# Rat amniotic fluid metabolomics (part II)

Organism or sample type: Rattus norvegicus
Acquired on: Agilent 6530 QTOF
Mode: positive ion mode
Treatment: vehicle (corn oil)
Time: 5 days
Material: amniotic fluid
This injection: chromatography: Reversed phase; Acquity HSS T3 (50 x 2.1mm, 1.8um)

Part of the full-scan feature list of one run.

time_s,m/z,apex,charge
1395,419.290,3.3e3,-
1395,344.348,2.8e3,-
1395,240.630,2.6e3,-
1395,759.629,2.3e3,1
1395,414.264,2.0e3,-
1395,681.682,2.0e3,-
1395,376.300,6.3e3,1
1395,399.258,3.8e3,1
1395,603.364,2.7e3,1
1395,349.243,2.4e3,-
1395,408.245,1.7e3,-
1396,200.132,2.5e3,-
1396,210.010,1.9e3,-
1396,553.406,2.0e3,-
1397,127.968,7.4e3,-
1397,144.976,4.9e3,-
1397,367.262,8.0e3,-
1397,192.117,5.7e3,-
1397,345.279,4.3e3,-
1397,272.945,2.7e3,-
1397,178.951,2.2e3,-
1397,161.974,1.9e3,-
1398,321.276,2.9e3,-
1398,100.962,2.6e3,-
1398,168.016,2.2e3,-
1398,161.971,2.1e3,-
1398,117.960,2.0e3,-
1398,290.931,1.8e3,-
1398,180.120,4.5e3,2
1398,304.262,3.1e3,-
1398,686.450,2.2e3,2
1398,171.098,1.7e3,-
1399,664.439,3.2e3,-
1399,642.425,4.3e3,2
1400,598.397,8.2e3,2
1400,620.412,5.2e3,2
1400,505.738,2.6e3,2
1400,155.610,2.2e3,-
1400,196.137,6.9e3,2
1400,220.648,4.5e3,2
1400,463.762,4.3e3,2
1400,290.237,3.8e3,-
1400,607.372,3.0e3,2
1400,629.385,2.5e3,1
1400,451.267,2.4e3,-
1401,423.254,2.9e3,-
1401,411.324,2.2e3,-
1401,585.357,3.4e3,2
1401,579.426,1.7e3,-
1402,563.345,3.7e3,2
1402,128.983,2.4e3,-
1402,605.391,1.7e3,-
1402,360.563,1.7e3,-
1402,541.331,3.9e3,2
1402,175.980,1.7e3,-
1403,488.333,8.5e3,2
1403,519.321,3.9e3,-
1403,395.311,2.2e3,-
1403,97.971,1.8e3,-
1403,848.686,1.8e3,-
1403,239.148,1.7e3,-
1403,466.325,5.4e3,2
1403,505.236,4.2e3,-
1403,465.371,3.4e3,-
1403,161.971,2.2e3,-
1403,597.392,2.1e3,-
1403,117.960,2.0e3,-
1403,202.999,1.8e3,-
1403,204.890,1.8e3,-
1404,485.356,4.8e3,-
1404,444.306,4.0e3,2
1404,475.290,2.1e3,-
1404,337.237,1.9e3,-
1404,146.060,1.7e3,-
1404,149.951,1.7e3,-
1404,213.135,1.7e3,-
1404,200.134,2.1e3,-
1405,777.571,2.7e3,-
1405,422.305,2.3e3,-
1405,272.940,2.2e3,-
1405,455.343,1.8e3,-
1405,128.979,1.9e3,-
1405,910.557,1.8e3,-
1406,611.408,7.2e3,1
1406,297.279,7.0e3,1
1406,189.132,3.8e3,-
1406,733.545,3.0e3,1
1406,185.111,6.4e3,-
1406,689.524,2.6e3,-
1406,501.359,1.9e3,-
1407,193.124,5.3e3,-
1407,645.495,2.7e3,1
1407,601.465,2.4e3,1
1407,347.291,2.4e3,-
1407,128.975,2.2e3,-
1408,304.938,2.1e3,-
1408,557.438,2.7e3,-
1408,117.957,2.1e3,-
1409,473.359,4.5e3,1
1409,433.333,2.3e3,1
1409,513.411,2.1e3,1
1409,337.110,1.8e3,-
1409,909.547,3.0e3,1
1409,893.706,1.9e3,-
1409,149.953,1.7e3,-
1410,469.371,2.8e3,-
1410,633.358,2.5e3,2
1410,318.941,2.2e3,-
1410,286.929,2.0e3,1
1410,187.104,1.9e3,-
1411,229.944,2.6e3,-
1411,850.698,3.3e3,-
1411,421.335,3.0e3,-
1411,378.256,2.0e3,-
1412,146.958,3.5e3,-
1412,901.512,1.8e3,-
1412,869.698,2.4e3,-
1412,455.320,2.4e3,1
1412,201.012,1.9e3,-
1413,157.083,2.1e3,-
1413,290.933,1.8e3,-
1413,158.996,2.7e3,-
1413,178.948,2.4e3,-
1413,454.337,1.8e3,-
1414,425.341,3.3e3,1
1414,191.021,2.3e3,-
1414,127.980,6.3e3,-
1414,205.988,2.6e3,-
1414,798.667,2.1e3,-
1414,133.970,2.1e3,-
1415,340.357,7.1e3,1
1415,185.989,6.9e3,-
1415,187.984,4.7e3,-
1415,175.980,1.9e3,-
1415,239.145,1.8e3,-
1415,453.334,5.4e3,-
1415,855.732,4.0e3,1
1415,451.271,2.8e3,-
1415,848.687,2.6e3,-
1416,351.255,2.3e3,-
1416,203.052,1.7e3,-
1416,190.978,1.9e3,-
1416,97.969,1.8e3,-
1416,697.524,1.8e3,-
1417,357.249,6.7e3,2
1417,675.546,3.4e3,1
1417,318.946,2.2e3,-
1417,188.977,6.6e3,-
1418,309.207,3.1e3,-
1418,146.062,1.7e3,-
1418,144.977,5.5e3,-
1418,847.682,3.9e3,-
1418,304.943,2.7e3,-
1418,437.364,1.8e3,-
1419,366.372,2.5e3,-
1419,168.014,2.2e3,-
1419,378.770,4.5e3,2
1419,718.584,2.0e3,1
1420,167.066,5.7e3,-
1420,152.947,4.0e3,-
1420,304.947,2.7e3,-
1420,158.999,2.3e3,-
1420,178.950,2.3e3,-
1420,117.957,2.2e3,-
1420,323.711,1.9e3,-
1421,185.109,6.4e3,-
1421,214.985,2.8e3,-
1421,255.945,2.0e3,-
1421,127.980,6.7e3,-
1421,611.406,5.4e3,1
1421,337.235,1.9e3,-
1421,203.051,1.8e3,-
1422,385.305,3.3e3,1
1422,379.249,2.0e3,-
1423,701.561,7.7e3,1
1423,667.528,1.9e3,-
1423,723.539,4.5e3,1
1423,146.062,1.8e3,-
1424,168.018,1.8e3,-
1424,337.238,1.8e3,-
1424,144.975,5.1e3,-
1425,202.997,2.2e3,-
1425,337.105,1.8e3,-
1425,901.511,1.8e3,-
1425,290.930,2.4e3,-
1426,161.971,3.1e3,-
1426,158.996,2.7e3,-
1426,395.223,2.4e3,-
1426,239.142,1.8e3,-
1427,170.993,2.0e3,-
1427,493.231,2.6e3,1
1427,451.259,1.8e3,-
1428,142.030,2.1e3,-
1428,137.923,1.7e3,-
1428,449.363,2.3e3,1
1428,133.971,1.9e3,-
1428,689.556,1.7e3,-
1428,136.063,1.7e3,-
1429,379.263,4.0e3,2
1429,719.570,3.1e3,1
